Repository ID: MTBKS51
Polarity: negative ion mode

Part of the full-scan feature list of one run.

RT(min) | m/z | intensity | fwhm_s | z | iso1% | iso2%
1.35 | 323.028 | 9.0e0 | 4 | - | - | -
1.36 | 431.958 | 6.3e0 | 5 | - | - | -
1.36 | 333.056 | 5.4e0 | 6 | - | - | -
1.36 | 160.898 | 4.8e0 | 3 | - | - | -
1.37 | 763.204 | 7.1e0 | 4 | - | - | -
1.39 | 554.917 | 7.1e0 | 8 | - | - | -
1.40 | 162.895 | 5.1e0 | 11 | - | - | -
1.40 | 183.015 | 1.8e1 | 5 | - | - | -
1.41 | 440.033 | 1.7e1 | 4 | - | - | -
1.41 | 801.974 | 1.6e1 | 3 | - | - | -
1.41 | 428.008 | 1.3e1 | 5 | - | - | -
1.41 | 443.987 | 8.0e0 | 4 | - | - | -
1.42 | 689.065 | 2.2e1 | 7 | - | - | -
1.42 | 142.994 | 8.0e0 | 7 | - | - | -
1.43 | 197.061 | 1.5e1 | 5 | - | - | -
1.44 | 441.999 | 3.3e1 | 5 | - | - | -
1.44 | 397.949 | 1.3e1 | 4 | - | - | -
1.44 | 180.050 | 7.1e0 | 4 | - | - | -
1.45 | 346.034 | 3.1e1 | 7 | - | - | -
1.45 | 719.990 | 1.3e1 | 4 | - | - | -
1.45 | 146.046 | 1.6e1 | 5 | - | - | -
1.45 | 749.073 | 1.5e1 | 3 | - | - | -
1.45 | 787.035 | 1.2e1 | 6 | - | - | -
1.45 | 166.099 | 1.1e1 | 2 | - | - | -
1.45 | 592.892 | 6.1e0 | 5 | - | - | -
1.46 | 314.994 | 3.2e1 | 10 | - | - | -
1.46 | 613.161 | 2.5e1 | 4 | - | - | -
1.46 | 704.021 | 2.4e1 | 8 | - | - | -
1.46 | 665.077 | 1.9e1 | 5 | - | - | -
1.46 | 670.092 | 1.7e1 | 4 | - | - | -
1.46 | 783.068 | 1.6e1 | 9 | - | - | -
1.46 | 145.061 | 1.4e1 | 7 | - | - | -
1.46 | 339.068 | 1.3e1 | 5 | - | - | -
1.46 | 376.027 | 1.2e1 | 5 | - | - | -
1.46 | 700.028 | 5.1e0 | 4 | - | - | -
1.47 | 653.104 | 2.4e1 | 4 | - | - | -
1.47 | 326.000 | 1.4e1 | 3 | - | - | -
1.47 | 115.007 | 7.0e0 | 3 | - | - | -
1.48 | 653.119 | 2.8e1 | 7 | - | - | -
1.48 | 706.050 | 1.4e1 | 4 | - | - | -
1.49 | 177.034 | 2.8e1 | 4 | - | - | -
1.49 | 228.105 | 1.2e1 | 5 | - | - | -
1.49 | 127.052 | 5.0e0 | 4 | - | - | -
1.50 | 764.044 | 3.2e1 | 6 | - | - | -
1.50 | 142.998 | 1.2e1 | 3 | - | - | -
1.51 | 456.964 | 2.5e1 | 14 | - | - | -
1.51 | 612.154 | 6.1e0 | 4 | - | - | -
1.51 | 611.138 | 3.5e1 | 4 | - | - | -
1.51 | 354.064 | 2.5e1 | 3 | - | - | -
1.51 | 522.037 | 1.3e1 | 3 | - | - | -
1.51 | 230.950 | 1.2e1 | 3 | - | - | -
1.52 | 551.009 | 3.5e1 | 6 | - | - | -
1.52 | 761.047 | 1.2e1 | 5 | - | - | -
1.52 | 988.054 | 4.1e0 | 5 | - | - | -
1.53 | 760.065 | 2.4e1 | 3 | - | - | -
1.53 | 799.034 | 1.3e1 | 2 | - | - | -
1.55 | 1180.188 | 2.5e1 | 5 | - | - | -
1.55 | 152.898 | 2.5e1 | 7 | - | - | -
1.55 | 116.931 | 1.3e1 | 4 | - | - | -
1.55 | 578.001 | 1.1e1 | 4 | - | - | -
1.56 | 542.060 | 1.7e1 | 7 | - | - | -
1.56 | 103.919 | 9.1e0 | 3 | - | - | -
1.56 | 286.808 | 6.1e0 | 5 | - | - | -
1.58 | 345.914 | 3.5e1 | 6 | - | - | -
1.59 | 159.896 | 7.3e0 | 3 | - | - | -
1.59 | 207.907 | 6.1e0 | 7 | - | - | -
1.60 | 618.910 | 1.9e1 | 5 | - | - | -
1.61 | 898.050 | 1.4e1 | 5 | - | - | -
1.61 | 537.956 | 1.3e1 | 5 | - | - | -
1.61 | 1388.031 | 5.5e0 | 6 | - | - | -
1.62 | 682.980 | 1.9e1 | 7 | - | - | -
1.62 | 183.014 | 1.4e1 | 7 | - | - | -
1.62 | 1119.018 | 1.3e1 | 5 | - | - | -
1.62 | 162.896 | 1.1e1 | 6 | - | - | -
1.62 | 927.986 | 3.1e1 | 4 | - | - | -
1.62 | 506.007 | 2.2e1 | 6 | - | - | -
1.62 | 1023.984 | 2.1e1 | 6 | - | - | -
1.62 | 536.958 | 2.1e1 | 8 | - | - | -
1.62 | 896.090 | 1.5e1 | 4 | - | - | -
1.62 | 1348.038 | 8.1e0 | 5 | - | - | -
1.63 | 152.893 | 3.1e1 | 3 | - | - | -
1.63 | 421.017 | 2.9e1 | 4 | - | - | -
1.63 | 519.997 | 1.9e1 | 6 | - | - | -
1.63 | 1048.194 | 1.3e1 | 3 | - | - | -
1.63 | 247.849 | 1.2e1 | 7 | - | - | -
1.63 | 274.995 | 1.1e1 | 3 | - | - | -
1.63 | 177.012 | 5.4e0 | 5 | - | - | -
1.64 | 915.045 | 2.1e1 | 7 | - | - | -
1.64 | 178.015 | 1.9e1 | 3 | - | - | -
1.64 | 438.634 | 1.1e1 | 4 | - | - | -
1.65 | 478.008 | 1.9e1 | 7 | - | - | -
1.65 | 434.030 | 8.1e0 | 11 | - | - | -
1.65 | 917.053 | 8.1e0 | 4 | - | - | -
1.66 | 344.903 | 1.9e1 | 5 | - | - | -
1.66 | 409.001 | 1.6e1 | 3 | - | - | -
1.67 | 290.985 | 1.3e1 | 8 | - | - | -
1.67 | 215.940 | 8.1e0 | 5 | - | - | -
1.67 | 689.897 | 6.8e0 | 6 | - | - | -
1.68 | 266.896 | 1.7e1 | 5 | - | - | -
1.71 | 116.929 | 1.2e1 | 12 | - | - | -
1.72 | 183.015 | 1.6e1 | 4 | - | - | -
1.72 | 195.943 | 6.1e0 | 4 | - | - | -
1.72 | 248.979 | 6.1e0 | 3 | - | - | -
1.73 | 128.036 | 2.6e1 | 6 | - | - | -
1.73 | 115.004 | 1.8e1 | 8 | - | - | -
1.73 | 160.890 | 6.1e0 | 4 | - | - | -
1.75 | 540.053 | 2.3e1 | 4 | - | - | -
1.75 | 170.940 | 1.1e1 | 3 | - | - | -
1.77 | 103.925 | 9.1e0 | 3 | - | - | -
1.77 | 144.062 | 9.1e0 | 4 | - | - | -
1.78 | 620.024 | 1.3e1 | 8 | - | - | -
1.79 | 1045.310 | 2.9e1 | 5 | - | - | -
1.79 | 1097.359 | 9.1e0 | 4 | - | - | -
1.81 | 188.056 | 3.1e1 | 4 | - | - | -
1.81 | 128.033 | 3.0e1 | 6 | - | - | -
1.81 | 665.057 | 1.2e1 | 4 | - | - | -
1.82 | 103.920 | 1.3e1 | 3 | - | - | -
1.82 | 102.055 | 1.1e1 | 5 | - | - | -
1.83 | 565.047 | 1.8e1 | 3 | - | - | -
1.83 | 120.997 | 1.5e1 | 4 | - | - | -
1.83 | 156.903 | 4.1e0 | 4 | - | - | -
1.85 | 468.097 | 1.6e1 | 3 | - | - | -
1.85 | 120.993 | 1.4e1 | 3 | - | - | -
1.86 | 352.010 | 2.0e1 | 5 | - | - | -
1.87 | 206.972 | 1.0e1 | 6 | - | - | -
1.87 | 111.009 | 9.2e0 | 3 | - | - | -
1.88 | 606.066 | 4.1e0 | 3 | - | - | -
1.89 | 180.066 | 3.6e1 | 3 | - | - | -
1.89 | 344.046 | 2.9e1 | 3 | - | - | -
1.89 | 480.051 | 1.0e1 | 3 | - | - | -
1.89 | 150.036 | 9.6e0 | 5 | - | - | -
1.89 | 667.069 | 3.5e1 | 4 | - | - | -
1.89 | 565.058 | 1.9e1 | 4 | - | - | -
1.90 | 666.058 | 3.6e1 | 4 | - | - | -
1.90 | 1062.198 | 2.1e1 | 3 | - | - | -
1.90 | 482.100 | 1.6e1 | 4 | - | - | -
1.90 | 809.247 | 1.3e1 | 6 | - | - | -
1.91 | 117.017 | 1.7e1 | 4 | - | - | -
1.91 | 719.211 | 1.0e1 | 3 | - | - | -
1.91 | 593.126 | 9.1e0 | 6 | - | - | -
1.91 | 422.067 | 7.1e0 | 3 | - | - | -
1.92 | 327.122 | 7.6e0 | 3 | - | - | -
1.93 | 111.017 | 5.1e0 | 4 | - | - | -
1.94 | 386.065 | 2.6e1 | 4 | - | - | -
1.94 | 102.952 | 9.1e0 | 7 | - | - | -
1.94 | 1241.395 | 2.1e1 | 4 | - | - | -
1.94 | 134.984 | 3.0e0 | 3 | - | - | -
1.96 | 340.101 | 2.1e1 | 4 | - | - | -
1.96 | 183.014 | 2.0e1 | 3 | - | - | -
1.97 | 598.094 | 2.8e1 | 4 | - | - | -
1.98 | 568.078 | 2.7e1 | 5 | - | - | -
1.98 | 765.222 | 2.4e1 | 3 | - | - | -
1.98 | 1007.778 | 7.1e0 | 5 | - | - | -
1.99 | 116.925 | 1.5e1 | 11 | - | - | -
2.00 | 152.898 | 2.1e1 | 5 | - | - | -
2.00 | 116.930 | 1.4e1 | 4 | - | - | -
2.01 | 901.098 | 1.5e1 | 2 | - | - | -
2.01 | 565.046 | 1.3e1 | 4 | - | - | -
2.01 | 388.070 | 1.2e1 | 4 | - | - | -
2.02 | 183.017 | 1.5e1 | 4 | - | - | -
2.02 | 700.090 | 9.1e0 | 4 | - | - | -
2.03 | 1385.487 | 6.1e0 | 5 | - | - | -
2.05 | 941.295 | 1.4e1 | 4 | - | - | -
2.05 | 926.768 | 5.7e0 | 6 | - | - | -
2.05 | 1362.382 | 4.1e0 | 3 | - | - | -
2.05 | 614.149 | 8.1e0 | 3 | - | - | -
2.06 | 664.083 | 1.2e1 | 4 | - | - | -
2.06 | 1192.344 | 5.1e0 | 4 | - | - | -
2.08 | 306.072 | 1.6e1 | 5 | - | - | -
2.09 | 1079.841 | 1.4e1 | 4 | - | - | -
2.09 | 442.985 | 8.3e0 | 6 | - | - | -
2.09 | 1466.977 | 8.1e0 | 2 | - | - | -
2.10 | 620.018 | 1.3e1 | 5 | - | - | -
2.10 | 113.026 | 1.2e1 | 4 | - | - | -
2.10 | 1466.455 | 1.0e1 | 4 | - | - | -
2.11 | 777.204 | 1.1e1 | 4 | - | - | -
2.11 | 1079.804 | 1.1e1 | 3 | - | - | -
2.11 | 1385.924 | 1.7e1 | 5 | - | - | -
2.11 | 1233.343 | 1.2e1 | 4 | - | - | -
2.11 | 1386.422 | 1.0e1 | 4 | - | - | -
2.13 | 146.935 | 1.0e1 | 7 | - | - | -
2.14 | 103.919 | 8.1e0 | 8 | - | - | -
2.16 | 409.130 | 1.3e1 | 4 | - | - | -
2.16 | 193.054 | 1.6e1 | 3 | - | - | -
2.16 | 102.950 | 1.2e1 | 3 | - | - | -
2.18 | 1233.385 | 7.1e0 | 4 | - | - | -
2.18 | 101.026 | 4.1e0 | 7 | - | - | -
2.20 | 341.123 | 2.5e1 | 3 | - | - | -
2.20 | 396.041 | 2.3e1 | 3 | - | - | -
2.20 | 132.863 | 4.1e0 | 4 | - | - | -
2.21 | 183.016 | 1.7e1 | 7 | - | - | -
2.21 | 402.989 | 1.3e1 | 3 | - | - | -
2.22 | 479.051 | 2.3e1 | 5 | - | - | -
2.22 | 103.922 | 9.1e0 | 7 | - | - | -
2.22 | 809.256 | 1.1e1 | 4 | - | - | -
2.22 | 113.024 | 1.1e1 | 11 | - | - | -
2.23 | 1255.366 | 5.1e0 | 4 | - | - | -
2.25 | 941.292 | 8.1e0 | 3 | - | - | -
2.25 | 387.982 | 5.1e0 | 6 | - | - | -
2.26 | 414.019 | 1.1e1 | 5 | - | - | -
